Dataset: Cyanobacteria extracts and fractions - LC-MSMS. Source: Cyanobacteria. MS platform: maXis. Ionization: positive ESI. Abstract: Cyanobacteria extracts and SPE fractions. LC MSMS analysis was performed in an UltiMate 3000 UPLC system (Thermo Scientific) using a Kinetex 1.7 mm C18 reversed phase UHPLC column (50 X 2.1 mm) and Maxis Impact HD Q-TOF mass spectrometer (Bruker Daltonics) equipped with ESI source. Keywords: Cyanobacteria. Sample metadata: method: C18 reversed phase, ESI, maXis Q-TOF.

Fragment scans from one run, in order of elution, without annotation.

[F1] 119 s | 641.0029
(582.012, 25) (602.026, 100) (622.024, 96)

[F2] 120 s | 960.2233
(217.053, 4) (337.165, 4) (339.182, 39) (340.187, 18) (341.197, 38) (342.203, 5) (343.202, 3) (357.193, 11) (358.201, 4) (519.913, 4) (644.010, 100) (645.016, 9)

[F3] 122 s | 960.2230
(339.183, 66) (340.186, 13) (341.201, 24) (342.198, 4) (343.206, 3) (357.195, 11) (543.379, 3) (644.008, 100) (645.009, 15)

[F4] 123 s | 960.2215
(339.184, 56) (340.185, 12) (341.198, 30) (342.203, 5) (357.191, 11) (358.193, 4) (612.596, 3) (622.026, 5) (644.012, 100) (645.014, 13)

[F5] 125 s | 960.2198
(337.176, 4) (339.183, 59) (340.187, 21) (341.198, 25) (342.200, 4) (357.196, 11) (359.013, 4) (622.029, 5) (644.013, 100) (645.012, 14) (827.030, 4)

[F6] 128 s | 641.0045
(226.932, 16) (466.528, 15) (474.822, 14) (538.011, 16) (602.023, 100) (603.015, 29) (622.015, 17) (641.001, 19)

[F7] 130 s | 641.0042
(327.213, 14) (339.182, 18) (345.044, 14) (455.984, 16) (517.994, 15) (540.010, 13) (602.017, 100) (622.032, 18) (641.005, 14)

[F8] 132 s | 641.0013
(327.227, 13) (536.948, 13) (582.015, 13) (602.015, 100) (603.038, 13) (622.021, 13) (641.005, 14)

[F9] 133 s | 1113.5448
(150.070, 13) (295.153, 4) (382.190, 36) (383.192, 8) (386.201, 100) (387.202, 37) (388.211, 4) (400.203, 31) (503.293, 6) (513.289, 56) (514.293, 15) (515.295, 8) (644.040, 6) (807.450, 8) (1015.578, 8) (1016.589, 6) (1033.586, 9) (1035.595, 5)

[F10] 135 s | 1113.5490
(150.068, 27) (181.117, 4) (188.111, 4) (209.110, 4) (216.106, 6) (382.188, 44) (383.193, 6) (386.201, 100) (387.204, 18) (400.198, 18) (513.289, 79) (514.293, 19) (515.292, 10) (622.040, 4) (644.019, 8) (807.445, 7) (1015.589, 14) (1016.586, 9)

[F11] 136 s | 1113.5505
(90.947, 6) (150.070, 44) (317.158, 9) (382.187, 18) (383.191, 13) (386.200, 100) (387.202, 22) (388.206, 6) (400.197, 15) (401.205, 10) (513.288, 70) (514.298, 9) (515.289, 12) (644.011, 10) (779.463, 6) (808.453, 7) (1015.585, 10) (1017.601, 6)

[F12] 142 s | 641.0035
(354.895, 23) (532.564, 22) (540.000, 24) (602.016, 100) (603.014, 31) (622.036, 45)

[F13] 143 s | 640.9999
(325.197, 16) (602.023, 100) (641.001, 15)

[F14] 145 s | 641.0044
(466.829, 19) (560.855, 20) (595.711, 18) (602.023, 100) (603.013, 34) (622.028, 34)

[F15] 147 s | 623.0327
(289.932, 6) (291.926, 4) (329.948, 4) (331.944, 10) (351.951, 7) (353.947, 4) (393.963, 21) (395.959, 4) (413.971, 12) (415.966, 13) (455.983, 16) (457.980, 5) (475.989, 19) (477.985, 28) (540.003, 85) (541.008, 9) (558.015, 27) (623.032, 100)

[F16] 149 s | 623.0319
(289.931, 4) (331.945, 10) (351.950, 7) (353.949, 5) (393.963, 19) (413.969, 12) (415.966, 10) (455.982, 18) (457.978, 5) (475.989, 17) (477.985, 30) (540.004, 80) (541.008, 10) (558.015, 26) (623.032, 100)

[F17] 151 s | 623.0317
(269.924, 4) (289.932, 5) (290.915, 4) (331.943, 8) (351.949, 7) (373.958, 4) (393.963, 19) (413.969, 12) (415.966, 10) (455.982, 15) (457.978, 5) (475.990, 19) (477.985, 32) (478.984, 4) (540.004, 88) (541.006, 11) (558.016, 28) (623.032, 100)

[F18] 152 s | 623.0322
(289.930, 5) (331.944, 9) (351.951, 6) (353.946, 4) (393.963, 19) (395.959, 3) (413.970, 9) (415.965, 12) (455.983, 15) (457.979, 5) (475.989, 15) (477.985, 29) (478.984, 4) (540.004, 79) (541.006, 8) (558.014, 24) (623.032, 100)

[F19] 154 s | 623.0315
(125.967, 4) (289.931, 6) (331.944, 10) (333.939, 4) (351.951, 7) (353.946, 5) (393.964, 19) (413.970, 13) (415.966, 11) (455.983, 19) (457.980, 5) (475.989, 22) (477.985, 35) (478.982, 4) (540.003, 90) (541.007, 10) (558.015, 31) (623.031, 100)

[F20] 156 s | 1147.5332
(150.069, 18) (188.109, 7) (216.104, 6) (295.152, 9) (382.194, 36) (383.194, 16) (400.201, 36) (401.199, 7) (420.186, 100) (421.189, 32) (422.188, 5) (513.290, 73) (514.292, 27) (515.289, 9) (644.010, 7) (807.448, 16) (1049.562, 14) (1050.563, 7)

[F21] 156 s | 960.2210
(339.183, 47) (340.187, 17) (341.200, 35) (342.203, 7) (343.203, 4) (357.197, 6) (644.012, 100) (645.016, 17)

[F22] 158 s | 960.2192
(115.010, 3) (339.182, 49) (340.185, 12) (341.199, 21) (357.190, 9) (358.195, 4) (622.034, 5) (644.009, 100) (645.009, 6) (646.019, 8)

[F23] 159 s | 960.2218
(158.944, 4) (339.183, 61) (340.188, 12) (341.199, 40) (342.204, 7) (343.221, 8) (357.208, 7) (644.012, 100) (645.007, 14)

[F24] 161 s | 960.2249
(158.945, 6) (226.934, 5) (339.183, 80) (340.187, 13) (341.199, 33) (343.214, 4) (357.204, 7) (358.197, 4) (409.201, 7) (420.181, 8) (421.199, 5) (644.007, 100) (645.013, 18) (752.694, 4)

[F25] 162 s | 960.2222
(150.069, 4) (339.182, 52) (340.188, 6) (341.197, 25) (357.198, 18) (420.182, 12) (590.333, 4) (644.013, 100) (645.012, 19) (646.012, 5)

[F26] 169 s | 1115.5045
(174.091, 12) (202.093, 14) (243.100, 21) (308.112, 8) (368.175, 100) (369.180, 20) (386.184, 28) (420.186, 50) (421.195, 16) (499.275, 57) (500.281, 19) (533.274, 8) (644.006, 9) (733.397, 25) (734.395, 13) (834.448, 15) (1035.540, 34) (1036.561, 11)

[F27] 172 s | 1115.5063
(150.069, 11) (215.099, 10) (243.097, 25) (295.154, 9) (368.173, 50) (386.186, 31) (387.187, 13) (420.186, 100) (421.189, 25) (499.271, 66) (500.277, 15) (533.276, 9) (733.398, 12) (834.444, 27) (835.444, 14) (1035.547, 48) (1036.549, 23) (1037.552, 10)

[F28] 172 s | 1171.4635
(1047.498, 4) (1048.485, 2) (1049.486, 2) (1057.538, 3) (1059.526, 1) (1072.541, 1) (1075.542, 2) (1076.538, 2) (1077.540, 2) (1089.545, 4) (1090.558, 4) (1091.540, 2) (1092.556, 1) (1093.485, 2) (1094.479, 2) (1153.453, 1) (1169.467, 1) (1171.466, 100)

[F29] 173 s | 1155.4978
(1027.521, 4) (1039.547, 3) (1055.568, 5) (1056.522, 3) (1057.533, 29) (1058.534, 16) (1059.537, 6) (1073.523, 4) (1075.541, 40) (1076.546, 27) (1077.539, 9) (1078.555, 3) (1139.496, 3) (1151.496, 64) (1152.386, 3) (1152.498, 100) (1153.497, 43) (1155.495, 4)

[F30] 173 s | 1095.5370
(188.108, 9) (209.110, 26) (216.106, 11) (382.190, 76) (383.192, 19) (386.200, 100) (387.203, 24) (400.201, 45) (401.204, 9) (499.288, 11) (513.289, 99) (514.292, 27) (699.410, 25) (700.411, 10) (800.459, 18) (1015.578, 60) (1016.581, 39) (1017.584, 11)

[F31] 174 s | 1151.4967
(382.188, 1) (420.187, 1) (421.196, 1) (1009.499, 1) (1010.504, 1) (1027.510, 2) (1028.505, 1) (1033.529, 1) (1037.559, 2) (1038.559, 1) (1039.540, 1) (1055.577, 2) (1056.579, 1) (1057.537, 2) (1058.533, 1) (1071.530, 1) (1075.543, 2) (1151.495, 100)

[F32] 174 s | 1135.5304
(1037.561, 60) (1038.564, 31) (1039.570, 10) (1055.572, 100) (1056.574, 52) (1057.576, 18) (1058.583, 5) (1135.516, 3)

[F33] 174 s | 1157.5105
(995.512, 2) (1033.526, 5) (1039.546, 6) (1040.535, 2) (1057.547, 9) (1058.541, 6) (1059.557, 4) (1075.543, 5) (1076.546, 3) (1077.553, 5) (1139.506, 3) (1140.504, 2) (1151.491, 7) (1152.501, 6) (1153.501, 30) (1154.502, 20) (1155.495, 12) (1157.512, 100)

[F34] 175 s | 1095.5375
(150.068, 14) (181.113, 11) (188.109, 11) (209.111, 30) (216.106, 12) (382.190, 92) (383.191, 17) (386.201, 100) (387.203, 25) (400.201, 51) (513.290, 95) (514.290, 25) (681.400, 10) (699.410, 24) (700.415, 10) (800.459, 13) (1015.578, 58) (1016.583, 36)

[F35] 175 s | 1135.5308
(1037.558, 46) (1038.569, 29) (1039.569, 5) (1055.572, 100) (1056.573, 49) (1057.579, 21) (1058.574, 4)

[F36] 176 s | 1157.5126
(190.951, 4) (1013.524, 4) (1029.511, 4) (1033.532, 4) (1034.494, 4) (1034.547, 5) (1057.542, 17) (1058.543, 10) (1075.537, 15) (1076.535, 8) (1077.540, 10) (1078.567, 4) (1079.549, 5) (1153.425, 4) (1153.510, 24) (1154.505, 25) (1155.488, 11) (1157.509, 100)

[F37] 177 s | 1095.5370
(181.113, 13) (209.110, 33) (216.104, 14) (382.189, 77) (383.192, 18) (386.200, 100) (387.199, 23) (400.200, 43) (401.204, 11) (499.285, 14) (513.289, 94) (514.295, 31) (681.395, 10) (699.410, 18) (700.414, 14) (1015.580, 45) (1016.588, 43) (1017.585, 10)

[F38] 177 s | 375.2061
(100.964, 5) (112.965, 5) (119.058, 5) (147.972, 4) (162.899, 9) (178.872, 7) (188.903, 11) (243.035, 5) (275.083, 4) (287.939, 5) (307.053, 5) (316.221, 5) (317.110, 5) (331.206, 5) (357.195, 5) (373.193, 8) (375.205, 100)

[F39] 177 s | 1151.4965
(150.068, 2) (226.935, 4) (326.143, 2) (400.199, 3) (420.180, 5) (513.281, 3) (644.017, 2) (1027.498, 4) (1028.528, 6) (1055.574, 3) (1056.593, 2) (1057.507, 3) (1057.576, 2) (1075.538, 6) (1133.487, 3) (1139.514, 2) (1151.494, 100)

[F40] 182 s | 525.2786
(150.069, 35) (151.073, 7) (170.075, 17) (188.109, 100) (189.110, 11) (215.101, 11) (216.108, 27) (226.140, 9) (295.155, 6) (298.162, 5) (328.194, 5) (382.191, 14) (400.200, 7) (413.732, 9) (422.744, 5) (468.255, 6) (512.285, 6) (513.284, 7)

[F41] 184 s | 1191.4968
(1067.511, 5) (1068.510, 3) (1072.554, 2) (1073.518, 3) (1074.524, 2) (1091.534, 4) (1092.538, 3) (1093.535, 4) (1111.533, 4) (1112.542, 3) (1147.478, 2) (1173.489, 2) (1185.480, 10) (1186.483, 7) (1187.482, 24) (1188.487, 19) (1189.478, 11) (1191.497, 100)

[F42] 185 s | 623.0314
(289.930, 5) (331.943, 8) (351.950, 6) (353.945, 4) (393.963, 16) (413.971, 11) (415.966, 10) (455.981, 17) (457.977, 5) (475.990, 16) (477.986, 32) (540.003, 79) (541.005, 9) (558.016, 25) (623.032, 100)

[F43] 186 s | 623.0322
(289.931, 7) (291.927, 4) (331.944, 9) (333.940, 5) (351.951, 8) (353.948, 4) (393.964, 19) (413.969, 11) (415.967, 13) (455.982, 17) (457.979, 6) (475.990, 19) (477.986, 32) (478.983, 4) (540.004, 83) (541.007, 11) (558.014, 27) (623.032, 100)

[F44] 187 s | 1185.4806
(454.159, 1) (531.249, 1) (790.356, 1) (1043.477, 1) (1061.505, 7) (1062.489, 2) (1071.538, 2) (1089.552, 2) (1090.555, 1) (1091.498, 2) (1093.511, 1) (1105.542, 2) (1109.509, 3) (1110.538, 1) (1111.559, 2) (1167.458, 1) (1168.467, 1) (1185.483, 100)

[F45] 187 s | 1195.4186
(174.092, 11) (202.088, 11) (243.098, 20) (368.173, 90) (369.176, 21) (386.184, 61) (387.189, 14) (498.099, 46) (499.103, 14) (499.272, 100) (500.097, 33) (500.276, 24) (811.307, 13) (1113.458, 22) (1114.461, 12) (1115.460, 22) (1116.463, 15) (1192.502, 13)

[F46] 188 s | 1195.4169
(243.097, 22) (368.174, 80) (369.174, 14) (386.184, 75) (498.101, 47) (499.101, 12) (499.275, 100) (500.097, 35) (500.278, 30) (811.318, 13) (813.303, 12) (1113.457, 25) (1114.468, 14) (1115.451, 22) (1116.471, 16) (1191.494, 26) (1192.493, 28) (1193.490, 22)

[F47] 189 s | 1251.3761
(644.009, 5) (1014.927, 2) (1125.392, 4) (1126.392, 3) (1128.411, 3) (1136.439, 2) (1137.427, 3) (1153.448, 3) (1154.467, 4) (1155.463, 3) (1156.474, 3) (1163.427, 3) (1207.455, 3) (1235.373, 2) (1248.515, 2) (1249.375, 100) (1251.375, 100)

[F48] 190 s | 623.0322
(289.932, 5) (331.943, 9) (333.939, 4) (351.950, 7) (393.963, 18) (413.970, 13) (415.966, 11) (455.983, 16) (457.979, 5) (475.988, 19) (477.985, 29) (540.004, 83) (541.007, 9) (558.014, 26) (623.032, 100)

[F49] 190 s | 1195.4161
(215.100, 10) (243.097, 17) (368.173, 65) (369.177, 10) (386.184, 43) (387.189, 11) (498.099, 45) (499.273, 100) (500.098, 34) (500.273, 26) (811.310, 14) (813.305, 11) (912.357, 13) (914.354, 16) (1113.458, 23) (1114.457, 16) (1115.459, 27) (1116.456, 18)

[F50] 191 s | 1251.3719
(168.081, 8) (436.243, 8) (602.299, 4) (644.012, 3) (1126.388, 4) (1127.374, 3) (1137.436, 4) (1153.400, 2) (1155.441, 5) (1164.440, 3) (1169.456, 3) (1248.389, 3) (1249.373, 75) (1251.374, 100)

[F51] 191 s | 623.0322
(287.935, 4) (289.930, 6) (331.945, 10) (351.951, 7) (393.963, 17) (413.971, 13) (415.966, 11) (455.984, 15) (457.978, 6) (475.991, 18) (477.985, 32) (478.984, 4) (540.004, 77) (541.005, 9) (558.016, 28) (623.031, 100)

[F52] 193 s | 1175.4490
(209.111, 22) (216.107, 14) (382.190, 83) (383.193, 24) (400.200, 47) (464.114, 47) (465.119, 9) (466.112, 34) (513.289, 100) (514.292, 25) (515.294, 9) (777.325, 13) (779.324, 11) (880.369, 9) (1093.491, 26) (1094.500, 18) (1095.491, 26) (1096.497, 14)

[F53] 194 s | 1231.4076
(158.943, 5) (1107.424, 5) (1135.441, 12) (1136.448, 5) (1137.487, 4) (1153.448, 12) (1154.467, 7) (1155.430, 10) (1155.478, 8) (1227.440, 4) (1229.405, 100) (1231.403, 89)

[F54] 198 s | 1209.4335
(188.103, 9) (243.096, 30) (382.189, 88) (383.193, 14) (400.201, 36) (495.278, 15) (498.103, 34) (499.108, 9) (500.100, 35) (501.101, 10) (513.289, 100) (514.296, 22) (811.302, 14) (813.306, 12) (1127.484, 28) (1128.493, 11) (1129.476, 18) (1130.446, 9)

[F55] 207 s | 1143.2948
(363.126, 1) (387.156, 1) (432.182, 1) (571.619, 2) (579.624, 1) (580.008, 1) (580.126, 5) (580.630, 3) (581.129, 4) (581.630, 2) (817.128, 1) (947.964, 1) (1098.263, 1) (1099.266, 1) (1123.305, 1) (1125.275, 3) (1141.295, 44) (1143.292, 100)

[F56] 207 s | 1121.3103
(187.105, 19) (215.101, 65) (243.098, 100) (244.100, 25) (268.115, 40) (305.900, 14) (307.897, 24) (326.143, 15) (391.188, 20) (409.202, 62) (410.206, 15) (576.012, 47) (577.016, 15) (578.009, 96) (579.013, 23) (580.005, 48) (1103.297, 28) (1105.302, 17)

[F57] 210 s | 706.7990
(168.081, 10) (455.175, 14) (513.216, 100) (513.713, 34) (514.222, 22) (522.221, 11) (583.234, 11) (598.237, 8) (598.736, 8) (605.765, 38) (606.269, 21) (606.767, 14) (614.242, 27) (614.745, 19) (615.241, 19) (644.013, 83) (645.014, 18) (706.797, 70)

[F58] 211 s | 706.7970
(140.084, 8) (168.081, 8) (334.168, 7) (454.670, 10) (504.714, 5) (513.216, 100) (513.718, 56) (514.216, 23) (514.722, 7) (598.220, 8) (605.770, 34) (606.272, 31) (606.768, 10) (614.237, 30) (614.742, 25) (615.241, 9) (644.010, 37) (706.799, 63)

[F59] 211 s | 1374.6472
(140.083, 14) (168.080, 59) (243.098, 23) (251.124, 19) (334.166, 24) (436.181, 20) (436.240, 100) (437.244, 25) (602.317, 31) (606.207, 42) (889.374, 16) (1154.585, 29) (1155.594, 23) (1324.610, 51) (1325.613, 33) (1326.615, 17) (1356.639, 23) (1357.643, 18)

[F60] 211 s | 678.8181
(140.084, 71) (168.081, 100) (186.095, 13) (187.104, 19) (215.101, 38) (220.114, 13) (243.099, 21) (251.128, 16) (298.143, 12) (334.168, 27) (336.096, 49) (337.101, 15) (368.126, 16) (417.201, 33) (436.238, 39) (437.241, 19) (494.146, 14) (649.304, 12)
